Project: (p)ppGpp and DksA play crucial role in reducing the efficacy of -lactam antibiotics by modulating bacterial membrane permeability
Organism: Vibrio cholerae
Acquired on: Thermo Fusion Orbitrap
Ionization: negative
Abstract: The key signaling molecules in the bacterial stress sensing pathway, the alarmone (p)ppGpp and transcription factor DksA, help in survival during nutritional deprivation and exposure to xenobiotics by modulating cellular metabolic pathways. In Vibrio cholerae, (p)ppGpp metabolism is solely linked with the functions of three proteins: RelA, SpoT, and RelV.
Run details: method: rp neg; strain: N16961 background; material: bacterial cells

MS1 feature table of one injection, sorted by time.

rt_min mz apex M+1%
2.03 320.9039 7.0e3 -
2.03 177.8447 3.9e3 -
2.03 156.0302 3.4e3 -
2.06 232.9319 1.1e4 -
2.06 314.0049 5.5e3 -
2.06 403.8786 4.6e3 -
2.06 428.9584 3.7e3 -
2.06 158.8466 3.3e3 -
2.06 452.9231 3.2e3 -
2.06 369.8611 3.1e3 -
2.06 274.8590 3.0e3 -
2.06 237.8976 2.8e3 -
2.09 119.9468 3.1e4 -
2.09 275.8799 2.5e4 -
2.09 375.8781 1.5e4 -
2.09 136.8630 1.3e4 -
2.09 188.0564 1.2e4 -
2.09 198.9364 1.2e4 -
2.09 163.8973 1.0e4 -
2.09 320.8645 7.6e3 -
2.09 267.9993 7.4e3 -
2.09 492.8057 5.9e3 -
2.09 207.9761 5.7e3 -
2.09 215.1038 4.8e3 -
2.09 291.8837 4.6e3 -
2.09 369.8441 4.4e3 -
2.09 235.9605 3.8e3 -
2.09 324.8589 3.7e3 -
2.09 359.8713 3.3e3 -
2.09 342.9476 2.9e3 -
2.12 134.8647 2.5e4 -
2.12 330.0611 2.0e4 -
2.12 307.8562 1.8e4 -
2.12 91.0136 1.7e4 -
2.12 275.9188 1.3e4 -
2.12 173.5503 6.4e3 -
2.12 160.8926 4.3e3 -
2.12 437.8316 4.2e3 -
2.12 338.8592 4.0e3 -
2.12 278.8535 3.9e3 -
2.12 247.8926 3.2e3 -
2.12 282.8802 3.0e3 -
2.15 236.9296 2.4e4 -
2.15 186.9295 5.3e3 -
2.15 192.9589 3.9e3 -
2.15 287.9057 3.4e3 -
2.18 90.9933 1.6e4 -
2.18 129.9362 1.1e4 -
2.18 237.9078 6.4e3 -
2.18 91.2347 6.2e3 -
2.18 263.9556 4.9e3 -
2.18 410.8125 3.9e3 -
2.18 247.8850 3.8e3 -
2.18 377.0056 3.3e3 -
2.18 104.9288 3.3e3 -
2.20 151.0260 2.7e4 -
2.20 73.0293 2.6e4 -
2.20 185.0067 1.8e4 -
2.20 261.9419 1.8e4 -
2.20 99.0086 1.7e4 -
2.20 91.0141 1.4e4 -
2.20 201.9969 1.2e4 -
2.20 206.9887 1.1e4 -
2.20 365.8839 8.6e3 -
2.20 292.9090 8.5e3 -
2.20 226.0156 8.3e3 -
2.20 169.8336 5.6e3 -
2.20 283.9134 5.4e3 -
2.20 411.8813 5.3e3 -
2.20 233.9470 4.7e3 -
2.20 685.1551 4.5e3 -
2.20 232.9149 4.1e3 -
2.20 159.8867 3.9e3 -
2.20 262.0934 3.9e3 -
2.20 174.8871 3.7e3 -
2.20 433.8369 3.2e3 -
2.20 188.8614 2.7e3 -
2.20 301.9184 2.7e3 -
2.20 255.9184 2.6e3 -
2.23 204.0336 3.4e4 -
2.23 320.0850 9.3e3 -
2.23 303.0948 9.1e3 -
2.23 126.0559 8.8e3 -
2.23 101.9408 8.3e3 -
2.23 257.0893 8.2e3 -
2.23 91.2350 7.7e3 -
2.23 167.8366 6.8e3 -
2.23 90.7729 6.3e3 -
2.23 325.0891 5.4e3 -
2.23 191.9309 4.0e3 -
2.23 365.8494 3.7e3 -
2.23 194.8557 3.5e3 -
2.23 311.8337 3.3e3 -
2.23 327.8774 3.2e3 -
2.23 303.8963 2.8e3 -
2.26 146.9232 3.2e4 -
2.26 150.9828 1.7e4 -
2.26 420.8413 1.4e4 -
2.26 308.0989 1.0e4 -
2.26 307.8959 4.9e3 -
2.26 127.0399 4.6e3 -
2.26 324.9427 4.6e3 -
2.26 183.9131 3.7e3 -
2.26 336.8908 3.3e3 -
2.26 183.0663 2.5e3 -
2.26 139.0035 2.3e3 -
2.29 267.8481 3.1e4 -
2.29 201.9061 8.2e3 -
2.29 295.9054 6.9e3 -
2.29 370.8862 4.9e3 -
2.29 556.8162 4.4e3 -
2.29 357.8729 3.4e3 -
2.29 112.0038 3.3e3 -
2.29 507.8763 3.0e3 -
2.29 209.0042 3.0e3 -
2.32 371.9012 2.6e4 -
2.32 134.8660 1.6e4 -
2.32 147.0297 9.3e3 -
2.32 325.9012 7.8e3 -
2.32 208.9316 7.6e3 -
2.32 342.0962 5.4e3 -
2.32 446.9061 5.3e3 -
2.32 179.8418 5.1e3 -
2.32 392.8685 4.9e3 -
2.32 125.0242 3.5e3 -
2.35 207.9187 1.9e4 -
2.35 218.0670 6.0e3 -
2.35 152.9253 3.7e3 -
2.35 263.8558 3.4e3 -
2.35 159.9862 3.1e3 -
2.35 264.9347 2.8e3 -
2.38 164.9474 9.8e3 -
2.38 416.8469 7.6e3 -
2.38 370.9947 7.2e3 -
2.38 533.1741 5.8e3 -
2.38 342.8250 4.3e3 -
2.38 182.9547 4.2e3 -
2.38 94.9249 3.2e3 -
2.41 324.9892 1.0e4 -
2.41 316.0416 1.0e4 -
2.41 164.0352 3.4e3 -
2.44 180.0666 3.0e4 -
2.44 333.0319 8.9e3 -
2.44 472.9626 7.8e3 -
2.44 140.0352 5.8e3 -
2.44 238.0254 5.2e3 -
2.44 523.9600 3.8e3 -
2.44 135.0309 3.8e3 -
2.44 447.0249 3.3e3 -
2.44 95.0249 3.1e3 -
2.44 467.9255 2.7e3 -
2.47 367.9272 3.5e4 11
2.47 377.9561 2.4e4 -
2.47 405.9011 1.9e4 -
2.47 342.9873 1.8e4 -
2.47 200.0565 1.6e4 -
2.47 244.0596 1.4e4 -
2.47 110.0246 1.3e4 -
2.47 301.0210 1.2e4 -
2.47 477.9543 1.0e4 -
2.47 328.0401 9.3e3 -
2.47 331.0366 8.3e3 -
2.47 307.0554 8.2e3 -
2.47 410.9748 7.7e3 -
2.47 427.9384 7.0e3 -
2.47 540.0434 6.0e3 -
2.47 390.9931 5.4e3 -
2.47 445.9436 5.0e3 -
2.47 371.0055 4.5e3 -
2.47 186.9340 3.7e3 -
2.47 94.9948 3.6e3 -
2.47 373.0204 3.4e3 -
2.47 68.9955 3.3e3 -
2.50 455.9724 2.4e4 -
2.50 359.0316 2.2e4 -
2.50 360.9983 2.0e4 -
2.50 319.0785 1.8e4 -
2.50 437.9674 1.7e4 -
2.50 327.0238 1.1e4 -
2.50 146.9613 1.1e4 -
2.50 341.0299 1.1e4 -
2.50 369.0084 1.1e4 -
2.50 290.0651 9.7e3 -
2.50 90.9953 9.5e3 -
2.50 379.9533 8.8e3 -
2.50 383.9904 8.4e3 -
2.50 152.0352 6.5e3 -
2.50 409.0142 5.6e3 -
2.50 357.0430 5.3e3 -
2.50 412.9749 4.9e3 -
2.50 427.0186 3.4e3 -
2.53 403.9040 1.8e4 -
2.53 341.0393 1.6e4 -
2.53 404.9751 1.1e4 -
2.53 396.0276 9.2e3 -
2.53 333.0941 7.3e3 -
2.53 407.8981 6.2e3 -
2.53 385.9896 5.8e3 -
2.53 347.0266 5.8e3 -
2.53 545.9421 4.8e3 -
